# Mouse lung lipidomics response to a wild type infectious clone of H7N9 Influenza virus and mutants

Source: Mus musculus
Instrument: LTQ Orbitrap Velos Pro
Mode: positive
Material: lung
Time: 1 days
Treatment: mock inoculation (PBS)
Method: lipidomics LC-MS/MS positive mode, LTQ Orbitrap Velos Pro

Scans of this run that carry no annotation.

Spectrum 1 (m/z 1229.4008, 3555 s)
Mass	I(rel)
496.4180	32
690.3672	33
784.6962	50
796.3796	35
797.5521	97
810.7950	100
873.5508	58
895.6855	60
917.3872	34
928.3207	47
930.3615	63
940.7919	36
983.8977	44
1108.2278	62
1172.9923	50
1181.7859	38
1184.2705	39
1213.1356	75

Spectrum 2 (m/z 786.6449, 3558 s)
Mass	I(rel)
184.0334	100
185.0100	8
601.5844	1
602.6163	1
603.6202	3
645.6335	1
726.6045	13
727.5715	21
728.4948	1
767.8030	1
768.7268	12

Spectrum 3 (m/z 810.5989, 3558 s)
Mass	I(rel)
184.0518	13
605.6786	1
625.5812	2
626.6560	1
627.6036	17
669.6938	9
749.6465	1
750.9729	23
751.6396	100
752.6840	3

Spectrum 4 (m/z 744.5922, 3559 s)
Mass	I(rel)
184.0407	89
478.3755	2
480.3831	2
504.3994	7
603.5928	100
604.5657	1
683.6531	1
684.6013	15
685.5791	14
726.7689	4

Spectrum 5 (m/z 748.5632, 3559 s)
Mass	I(rel)
184.0380	90
184.9940	16
185.9891	6
197.9872	2
364.2841	39
385.3168	15
388.3986	2
605.6575	10
606.6515	13
607.6086	100
608.6202	1
624.6667	42
625.7334	2
650.7329	2
705.5426	3
730.6442	7

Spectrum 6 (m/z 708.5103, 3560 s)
Mass	I(rel)
184.0731	13
185.0770	3
186.0774	2
439.2023	4
495.2657	60
551.3278	100
607.3906	66
663.4527	15

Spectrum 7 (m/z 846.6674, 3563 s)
Mass	I(rel)
183.9762	28
562.2279	10
564.1263	10
605.5697	6
640.5593	5
661.6363	62
663.7284	10
705.6067	100
723.5555	8
783.7236	9
786.6677	13
787.5840	67
788.5320	7
801.8660	8
803.6826	21
810.7047	5
828.7697	25
829.7329	10

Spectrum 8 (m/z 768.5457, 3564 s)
Mass	I(rel)
184.0230	3
341.2920	1
563.5727	1
585.6584	1
627.5964	100
628.3472	4
708.9109	5
709.5759	46
710.4602	1
725.5271	15
750.6505	1

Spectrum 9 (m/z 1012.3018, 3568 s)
Mass	I(rel)
266.9384	9
281.0656	11
341.0313	11
355.1024	24
371.1086	10
429.1178	42
445.1478	15
503.0939	40
651.1311	5
947.3173	5
955.5354	25
956.5951	100
962.0031	7
962.7827	10
963.3849	46
977.3005	16
994.0774	6
994.8829	8

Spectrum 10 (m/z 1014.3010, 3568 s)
Mass	I(rel)
281.1169	16
341.1193	9
342.9758	8
355.2025	19
357.1506	9
429.1216	39
430.2059	23
431.1283	28
503.2049	24
504.2376	23
505.1459	11
784.8236	12
810.5765	16
957.5073	9
958.7520	13
965.2250	100
979.3837	23
996.9291	15

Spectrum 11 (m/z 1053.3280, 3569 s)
Mass	I(rel)
391.3541	18
429.1943	28
430.4981	14
431.3048	15
453.3657	15
640.2711	16
663.6046	16
664.7550	15
714.0463	19
771.5590	17
772.7145	14
785.0023	22
810.8340	15
812.5641	19
947.7356	16
1017.1866	27
1035.0396	99
1036.0618	100

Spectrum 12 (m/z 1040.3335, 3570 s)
Mass	I(rel)
281.0490	60
282.0514	31
341.0491	31
342.0445	12
355.0461	75
356.0363	33
371.1164	24
372.0876	11
429.0813	100
430.0961	79
445.1544	17
446.1664	25
503.1542	74
504.1717	64
520.2633	9
964.0627	78
978.2960	30
1022.9874	10

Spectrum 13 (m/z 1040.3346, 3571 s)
Mass	I(rel)
251.0559	5
265.1064	5
267.0250	13
281.0591	27
325.0588	9
341.1240	27
355.1705	50
371.1596	16
429.1114	100
445.1124	21
502.5009	6
503.1943	80
577.1523	5
593.2878	4
651.3549	5
755.2405	5
963.2599	51
977.3718	20

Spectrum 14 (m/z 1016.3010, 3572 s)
Mass	I(rel)
281.2665	18
283.1371	19
343.1291	13
357.1968	21
430.1606	10
431.1341	13
432.2498	16
447.2808	15
503.4850	10
504.1844	22
505.3180	40
506.1636	23
521.2406	10
872.6189	8
951.4686	8
966.7830	100
967.4250	72
981.3904	31

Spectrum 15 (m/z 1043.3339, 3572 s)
Mass	I(rel)
267.0214	26
281.0771	59
282.0712	44
283.0052	30
342.0844	23
355.2991	30
356.1124	37
357.1187	56
429.0914	65
430.2106	68
431.1456	85
432.1403	40
503.1086	33
504.1857	54
505.1167	81
506.0918	81
966.0697	100
980.2969	82

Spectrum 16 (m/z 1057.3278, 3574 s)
Mass	I(rel)
311.1075	40
358.0011	74
433.2877	16
434.3549	49
435.4558	18
646.6277	64
647.5223	26
675.8020	60
742.2810	15
775.5756	99
787.1306	46
906.2278	22
926.9653	41
982.6615	17
999.8112	17
1012.7527	100
1021.8185	32
1038.6888	90

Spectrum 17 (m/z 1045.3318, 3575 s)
Mass	I(rel)
283.0050	28
355.1313	26
357.1274	28
358.0303	34
373.1637	21
430.1232	59
431.1674	50
432.1151	66
433.1511	71
449.4246	20
503.2076	20
504.1205	24
505.1305	77
506.2085	68
507.1552	39
968.2493	100
982.3643	50
1026.7539	21

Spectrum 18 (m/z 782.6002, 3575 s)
Mass	I(rel)
184.0314	14
364.3043	3
365.3535	3
389.3309	21
390.3407	39
391.3313	28
392.3088	71
393.3173	100
394.3102	48
599.5709	10
602.6317	13
620.6633	5
641.6660	45
722.6267	47
723.5865	88
739.5679	2
763.6505	8
764.6663	33

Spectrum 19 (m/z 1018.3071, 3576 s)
Mass	I(rel)
1017.3450	35
1018.2915	100

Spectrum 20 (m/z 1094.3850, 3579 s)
Mass	I(rel)
237.0143	29
468.3388	31
610.8853	35
682.5868	19
706.6963	21
713.6116	20
758.6328	26
797.7017	19
811.6846	31
910.8887	32
964.3433	38
982.0339	17
997.9611	26
1035.2059	35
1036.2603	28
1038.9626	33
1059.4780	27
1077.2756	100

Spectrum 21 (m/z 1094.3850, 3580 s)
Mass	I(rel)
452.1803	61
617.6785	73
698.5934	85
716.7364	58
725.3184	59
752.8492	87
768.6313	60
793.3975	99
810.6613	73
819.1481	71
894.7191	70
908.7523	61
963.5597	59
977.3920	65
1009.6301	64
1034.9850	86
1076.2007	100
1077.1373	57

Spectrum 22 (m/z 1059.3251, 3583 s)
Mass	I(rel)
346.2994	19
372.1767	28
480.8867	27
571.3409	31
577.7084	27
639.4518	19
726.8738	21
757.9503	26
853.9896	26
896.6289	23
921.7213	18
949.9261	26
978.2275	42
978.9680	42
999.3181	33
1015.6823	21
1040.8754	86
1041.9617	100

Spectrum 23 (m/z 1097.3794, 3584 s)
Mass	I(rel)
470.3776	38
619.2963	45
656.6476	62
775.7723	45
785.5028	44
788.4258	73
810.5391	43
812.7605	56
820.7250	45
841.7172	36
1000.0685	36
1037.8203	36
1038.8566	40
1053.1527	49
1053.8553	50
1064.8639	54
1079.7102	100
1080.3177	96

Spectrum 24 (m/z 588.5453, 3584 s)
Mass	I(rel)
262.2661	76
263.1145	3
269.2710	2
280.2998	8
281.0237	2
313.3727	15
314.3420	24
315.2839	20
326.3803	5
507.5053	2
525.5096	4
528.6132	2
543.5222	3
552.6396	4
553.5977	60
558.7087	15
570.5941	100
571.5112	46

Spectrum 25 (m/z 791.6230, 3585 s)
Mass	I(rel)
124.9998	3
164.0081	1
184.0731	100
185.0768	30
186.0775	22
187.0808	2
650.5170	2

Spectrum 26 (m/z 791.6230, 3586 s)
Mass	I(rel)
184.0217	100
185.0046	32
186.0197	22
187.0140	2
507.4376	1
649.6583	4
650.5615	11
667.5676	1
668.6082	1
731.6740	1
732.6147	6
747.6195	5
748.6461	15
773.5621	2

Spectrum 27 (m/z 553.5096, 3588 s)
Mass	I(rel)
123.0352	14
124.0421	7
125.1484	6
137.0237	11
138.0760	5
151.0614	6
165.1999	6
221.1461	9
222.1604	8
239.1839	98
240.1809	100
241.1653	17

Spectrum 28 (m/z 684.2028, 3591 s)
Mass	I(rel)
149.0450	31
167.0555	7
221.0844	39
223.0636	7
225.0430	31
239.0949	18
266.9991	4
281.0514	13
285.0098	23
295.1031	3
299.0619	16
341.0182	68
355.0701	62
359.0288	100
400.9848	13
418.9958	6
429.0890	34
475.0034	6

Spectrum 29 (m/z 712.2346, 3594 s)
Mass	I(rel)
266.2288	100
294.2559	67
367.3271	10
429.0841	34
439.2807	36
453.4697	12
503.1401	9
551.6123	15
587.5377	8
593.2555	11
614.5637	6
649.4058	6
653.4531	7
666.7463	10
667.4645	23
693.7703	8
694.5958	23
695.6622	15

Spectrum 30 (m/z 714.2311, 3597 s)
Mass	I(rel)
267.2979	25
281.0746	20
283.3176	90
294.3364	41
295.3662	37
309.2809	68
311.0234	25
339.3670	17
429.3474	31
431.0379	39
439.6550	17
573.5247	39
595.1505	18
601.1889	14
655.6589	39
657.7384	18
695.7531	47
697.0343	100

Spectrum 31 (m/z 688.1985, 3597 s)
Mass	I(rel)
149.0449	46
151.0415	23
221.0842	39
223.0802	32
225.0431	31
227.0389	25
287.0063	23
343.0151	68
344.0161	28
345.0137	26
357.0673	68
358.0676	27
359.0328	33
360.0290	39
361.0259	100
362.0258	46
363.0237	44
431.0868	30

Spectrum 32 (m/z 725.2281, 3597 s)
Mass	I(rel)
95.0857	5
97.1015	3
120.9661	15
146.9816	100
164.0082	14
184.0732	5
279.2708	4
441.2368	7
542.4901	10
579.5329	33
584.5223	3
600.5669	10
601.5139	20
605.5468	4
627.5209	4
666.4896	6
681.4827	8
682.4873	8

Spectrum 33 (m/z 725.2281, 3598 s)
Mass	I(rel)
361.3181	7
362.2533	7
364.2623	31
365.2435	16
386.2939	4
579.6128	9
600.6288	14
601.5594	100
623.4019	3
624.3990	7
627.6068	12
666.5327	15
679.6239	6
680.5093	9
681.5208	37
682.6469	17
706.6034	5
707.6740	16

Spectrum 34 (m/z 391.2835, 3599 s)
Mass	I(rel)
113.0863	38
135.1503	1
148.9784	89
166.9709	18
195.1914	1
233.1370	1
260.2866	3
261.1155	16
277.3138	1
279.0930	100
280.1193	1
292.3248	2
293.3432	4
333.2261	1
345.2178	1
355.3478	1
373.2906	9
374.2915	1

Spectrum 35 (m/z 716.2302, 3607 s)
Mass	I(rel)
184.0014	34
310.2203	6
339.3443	14
353.3324	11
355.0423	8
364.2446	39
371.0910	6
378.3314	100
392.2972	9
533.4792	6
575.5055	62
609.3220	6
653.3137	11
656.7551	6
671.6139	6
697.7426	20
698.7407	52
699.5365	12

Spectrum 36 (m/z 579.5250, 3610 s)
Mass	I(rel)
135.0373	13
137.0844	10
149.0639	12
151.0956	8
239.2332	45
240.1765	46
241.1634	15
247.2567	16
248.2003	24
265.2230	78
266.2181	100
267.1835	43
313.2507	12
314.3355	15
315.2847	11
321.2542	13
322.2719	22
323.2927	10

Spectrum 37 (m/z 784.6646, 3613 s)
Mass	I(rel)
95.0858	3
97.1012	2
109.1011	1
125.0000	2
146.9818	100
184.0732	68
185.0771	3
207.9970	1
239.2369	1
264.2690	3
267.2667	1
441.2368	5
469.2663	2
478.3320	1
579.5338	44
601.5159	48
643.5967	1
725.5060	12

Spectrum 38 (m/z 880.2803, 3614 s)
Mass	I(rel)
149.0449	1
163.0605	5
181.0708	1
223.0636	3
225.0444	1
237.0793	100
238.0799	25
239.0759	22
299.0613	1
311.0982	6
312.0986	2
313.0956	2

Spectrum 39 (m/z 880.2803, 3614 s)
Mass	I(rel)
207.0098	1
237.0300	12
238.0267	4
239.0589	4
311.0573	2
535.1716	1
608.1562	1
609.1914	4
829.6108	1
830.6003	14
831.2577	100
831.9452	3

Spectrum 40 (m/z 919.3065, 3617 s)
Mass	I(rel)
377.4145	17
559.4858	20
576.7538	48
580.1458	31
605.4851	16
654.5200	19
712.2544	25
741.5712	21
757.7396	34
777.1271	17
785.8035	22
833.1522	24
834.7955	100
855.9130	37
859.6018	35
883.7061	43
900.9270	25
901.9011	17

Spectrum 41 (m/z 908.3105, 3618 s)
Mass	I(rel)
237.1970	9
306.0552	10
341.0906	6
429.2331	8
430.1307	7
431.1542	9
505.5033	8
603.4628	15
658.6891	6
778.6040	7
826.8236	7
830.3235	14
831.3667	100
848.9692	11
849.5887	9
872.7007	7
889.7192	14
890.7164	15

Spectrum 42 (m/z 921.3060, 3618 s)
Mass	I(rel)
305.9589	32
523.5858	35
570.3269	13
577.1310	13
578.2852	19
619.4562	17
685.8744	35
691.6157	24
710.2880	14
803.8878	14
810.8533	48
819.7035	25
836.4783	13
837.9192	53
861.5514	56
864.6339	48
875.8960	100
903.5735	68

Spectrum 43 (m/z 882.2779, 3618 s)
Mass	I(rel)
149.0453	2
163.0606	5
165.0570	1
207.0686	1
223.0635	7
224.0640	3
225.0590	4
227.0397	1
237.0793	100
238.0799	42
239.0759	55
240.0773	11
241.0725	5
301.0589	1
311.0986	4
312.1003	2
313.0962	3

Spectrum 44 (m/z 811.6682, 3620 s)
Mass	I(rel)
184.0219	87
184.8569	2
605.5704	2
627.5688	14
628.5588	12
631.7185	2
670.7153	2
751.5740	100
752.5507	86
753.7006	2
793.6859	28

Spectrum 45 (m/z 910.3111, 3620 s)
Mass	I(rel)
284.2358	9
306.0468	96
430.2331	19
546.4398	7
558.5363	7
605.8079	22
625.4243	11
628.4584	17
649.6293	63
650.6441	42
685.7821	9
775.6454	16
777.2916	9
808.6636	22
815.5433	13
833.3031	100
850.5482	19
891.6973	14

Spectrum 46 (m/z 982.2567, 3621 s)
Mass	I(rel)
248.9667	7
250.9450	9
267.0375	18
281.0372	55
296.9775	15
299.0492	11
325.0736	16
341.0026	66
355.1360	94
371.0701	81
429.1254	64
433.1904	18
434.2453	6
445.1191	100
503.0769	13
519.0765	37
595.2831	6
964.0636	16

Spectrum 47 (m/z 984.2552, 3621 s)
Mass	I(rel)
267.0176	20
281.0852	59
297.2727	18
341.0455	54
343.0411	23
355.1877	52
356.1004	40
357.0730	52
371.0934	100
372.0663	47
373.0853	17
375.2017	23
429.1526	40
430.1502	28
445.1817	75
446.2150	34
447.1440	67
966.9587	26

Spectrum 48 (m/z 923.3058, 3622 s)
Mass	I(rel)
281.2014	30
283.0509	40
351.1883	27
455.7759	27
473.0265	32
528.5873	36
638.6075	32
723.6775	53
775.7017	46
795.4462	27
827.1051	39
846.3900	100
863.8093	77
865.8358	56
879.9926	41
882.0192	34
904.9343	30
905.5847	59

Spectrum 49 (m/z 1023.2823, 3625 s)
Mass	I(rel)
449.2852	68
490.3699	17
617.6407	17
649.8040	17
725.9655	18
757.7860	18
766.3046	19
814.0745	16
835.7290	30
840.8807	22
860.9874	21
893.0854	16
923.8823	52
963.2969	54
964.6831	16
1005.2249	100
1005.9508	50
1007.2351	20

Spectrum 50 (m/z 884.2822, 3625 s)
Mass	I(rel)
98.1375	11
104.1068	6
163.0605	7
184.0731	4
225.0606	3
237.0791	100
238.0797	59
239.0757	100
240.0768	36
241.0720	18
305.9802	55
311.0988	3
312.0974	4
313.0953	7
314.0957	3
315.0910	2
797.5028	5
869.2218	2

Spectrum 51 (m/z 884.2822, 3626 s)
Mass	I(rel)
237.0207	5
238.0052	4
239.0088	7
240.0125	3
241.0190	2
305.9388	2
611.3232	2
612.3470	1
613.2083	1
825.6455	1
833.4330	2
834.4573	13
835.2522	100
835.9025	3
884.2734	67

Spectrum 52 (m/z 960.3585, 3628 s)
Mass	I(rel)
506.4574	15
676.4220	15
700.7274	18
756.6744	25
764.3584	31
798.7993	15
807.8201	17
823.5873	18
838.6484	15
873.8226	27
883.6624	15
900.9325	49
902.8621	18
924.7400	19
925.5535	39
942.0026	81
942.7507	100
943.9468	29

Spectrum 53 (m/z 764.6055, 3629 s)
Mass	I(rel)
183.9964	100
185.0083	27
185.9979	9
322.3246	1
323.3778	1
491.4438	2
525.4124	1
623.5546	3
639.6002	2
640.6655	2
721.5273	1
764.6062	5

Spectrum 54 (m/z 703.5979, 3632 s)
Mass	I(rel)
125.0002	2
184.0731	100
266.2851	1
267.2869	2
313.2731	2
314.2776	2
339.2895	14
340.2928	17
364.2622	2
365.2619	1

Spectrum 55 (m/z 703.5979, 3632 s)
Mass	I(rel)
183.9556	64
184.7927	2
266.2737	3
313.3310	4
339.2505	26
340.2675	29
363.1962	5
364.2215	100
365.2253	96
390.2045	14
391.3629	11
393.3002	4
562.5804	2
605.5308	10
643.6116	7
645.5193	4
685.5933	65
686.5692	9

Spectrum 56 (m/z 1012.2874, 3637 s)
Mass	I(rel)
281.1073	12
341.0865	16
355.1177	23
371.1615	17
389.2136	26
402.2842	27
403.3156	19
429.1563	12
445.2203	19
685.6094	9
729.5938	52
730.5721	100
731.6129	32
951.8807	14
953.2819	9
966.0272	9
993.9564	38
994.7561	26

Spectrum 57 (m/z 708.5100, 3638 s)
Mass	I(rel)
184.0731	15
185.0768	3
186.0774	2
439.2029	3
495.2654	64
551.3275	100
607.3904	68
663.4518	15

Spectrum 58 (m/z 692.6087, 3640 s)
Mass	I(rel)
184.0742	28
327.2220	11
342.3929	10
343.3645	11
353.2350	55
383.3413	11
409.3513	70
546.3743	52
549.6290	18
551.5497	91
577.5887	17
629.5344	25
646.6694	16
647.6942	100
657.6907	19
673.7108	17
674.6318	100
675.7238	56

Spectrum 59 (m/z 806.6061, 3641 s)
Mass	I(rel)
183.9998	13
361.2532	15
387.2672	31
389.3217	4
390.2935	12
392.2617	42
415.3485	20
417.3785	5
418.3356	11
420.3230	90
421.2921	14
422.3062	6
446.3358	97
665.6251	100
747.5510	6
762.6056	11
763.5698	6
788.6318	36

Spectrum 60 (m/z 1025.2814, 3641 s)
Mass	I(rel)
403.3355	22
429.4651	14
519.6994	15
568.5820	13
743.6438	18
784.5951	17
788.8385	19
799.6381	19
832.2058	13
844.8575	12
892.8622	17
921.9082	15
938.1262	12
961.9800	23
966.1604	21
979.8689	14
1007.6835	100
1008.5027	27

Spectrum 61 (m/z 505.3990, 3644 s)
Mass	I(rel)
235.2978	7
281.0413	18
282.9662	30
341.3015	9
347.2647	10
375.3107	7
417.1697	19
431.4427	7
445.4481	12
447.3545	21
455.5464	14
460.3546	51
461.2623	9
469.4488	10
470.2941	7
487.4090	100
488.3493	32
489.3076	14

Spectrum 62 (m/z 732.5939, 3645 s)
Mass	I(rel)
184.0542	33
339.2930	2
340.2969	3
341.3120	2
364.2976	6
365.3123	8
366.2938	5
367.3065	2
368.3495	3
369.3537	2
392.3384	8
393.3463	14
394.3412	8
591.6271	100
592.3460	5
714.6696	8

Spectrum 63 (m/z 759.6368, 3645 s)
Mass	I(rel)
184.0085	100
185.0233	3
281.0676	2
392.3508	4
393.3429	1
394.4025	1
463.3042	3
503.2859	2
504.1691	3
617.7155	3
618.6354	23
639.6075	2
661.5743	10
662.6321	1
699.6965	1
700.5656	3
741.6942	17
742.4656	1

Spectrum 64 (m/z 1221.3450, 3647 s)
Mass	I(rel)
355.0688	14
371.1641	8
429.0047	10
429.9817	13
445.8224	11
499.3969	12
503.1646	7
726.6758	8
774.6067	8
935.8062	12
1143.8315	6
1159.8888	25
1161.2203	15
1169.0367	9
1170.4840	15
1185.4332	22
1186.2472	100
1203.2747	19

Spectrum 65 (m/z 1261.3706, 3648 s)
Mass	I(rel)
533.3484	21
577.2120	16
599.8937	19
614.1409	37
760.9861	15
812.7910	19
823.9543	19
970.6261	11
981.9576	7
987.8225	25
994.2311	25
1043.6759	21
1081.0808	11
1143.2908	20
1156.9091	23
1201.0809	16
1201.8794	5
1243.5201	100

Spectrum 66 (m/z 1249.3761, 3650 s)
Mass	I(rel)
281.9978	12
327.1879	10
328.0087	10
341.0016	47
355.0514	62
356.1078	18
371.2880	16
429.1409	100
430.1056	46
445.1216	27
503.1605	43
504.1421	45
593.1577	9
815.3782	10
888.6401	13
889.6155	9
1109.1549	12
1186.0413	54

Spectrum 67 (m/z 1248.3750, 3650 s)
Mass	I(rel)
281.0707	33
325.1349	9
327.3304	11
341.0832	39
355.1263	64
355.7961	11
371.1540	33
429.1108	100
430.0668	9
445.1699	15
503.1685	95
577.1575	14
624.3362	8
651.2809	12
963.0403	12
1033.8591	8
1167.7220	9
1185.2211	69

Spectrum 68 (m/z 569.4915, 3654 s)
Mass	I(rel)
159.1956	6
161.1321	5
177.1600	8
187.1574	5
189.1831	4
191.1399	6
211.1849	8
215.2441	39
225.1996	5
243.2006	4
267.1931	66
285.1876	62
303.3062	7
439.3561	5
506.6025	6
524.5883	12
551.4899	100
552.6440	8

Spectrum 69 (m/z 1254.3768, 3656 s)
Mass	I(rel)
281.1306	54
283.0960	41
356.0936	50
357.0714	78
430.1649	54
431.4028	46
432.1411	38
504.7216	46
507.0897	33
549.2872	35
617.1696	28
958.7737	44
1028.0342	29
1191.3275	100
1193.9022	53
1202.4589	26
1236.0938	94
1237.1145	28

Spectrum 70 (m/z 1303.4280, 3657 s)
Mass	I(rel)
465.3207	11
571.6675	23
633.4504	16
638.3757	11
670.3916	14
695.4955	17
711.2112	19
727.2518	24
930.9821	13
953.7574	18
996.8875	62
997.9602	100
1013.9026	12
1082.9860	14
1158.9192	16
1241.1681	13
1272.9136	22
1286.6205	39

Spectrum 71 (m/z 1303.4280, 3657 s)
Mass	I(rel)
801.7117	8
810.7758	11
811.7510	10
831.6860	15
918.7729	10
952.9817	13
994.9495	18
995.8259	9
996.9226	100
1018.8618	10
1050.5956	10
1108.1221	11
1157.3425	7
1176.2113	10
1216.5767	15
1245.0764	15
1257.4670	10
1262.2465	9

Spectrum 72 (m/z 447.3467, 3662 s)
Mass	I(rel)
85.0996	18
99.0994	15
141.0540	66
149.0303	5
167.0401	1
287.0259	1
289.0487	100
289.8686	2
307.1433	31
429.4294	2
431.0187	5

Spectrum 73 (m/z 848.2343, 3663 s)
Mass	I(rel)
184.1135	2
207.0224	8
237.0375	100
266.9634	4
281.0917	2
311.0876	15
341.0194	5
355.0765	14
371.1194	13
385.0878	6
429.1014	10
445.1080	13
459.1140	7
503.2174	3
533.1677	4
707.6711	5
788.6560	6
789.6779	3

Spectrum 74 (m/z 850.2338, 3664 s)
Mass	I(rel)
163.0602	2
184.0731	5
223.0634	3
237.0790	100
238.0795	25
239.0757	23
311.0978	5
312.0987	2
313.0947	2
355.0690	3
356.0704	1
357.0682	2
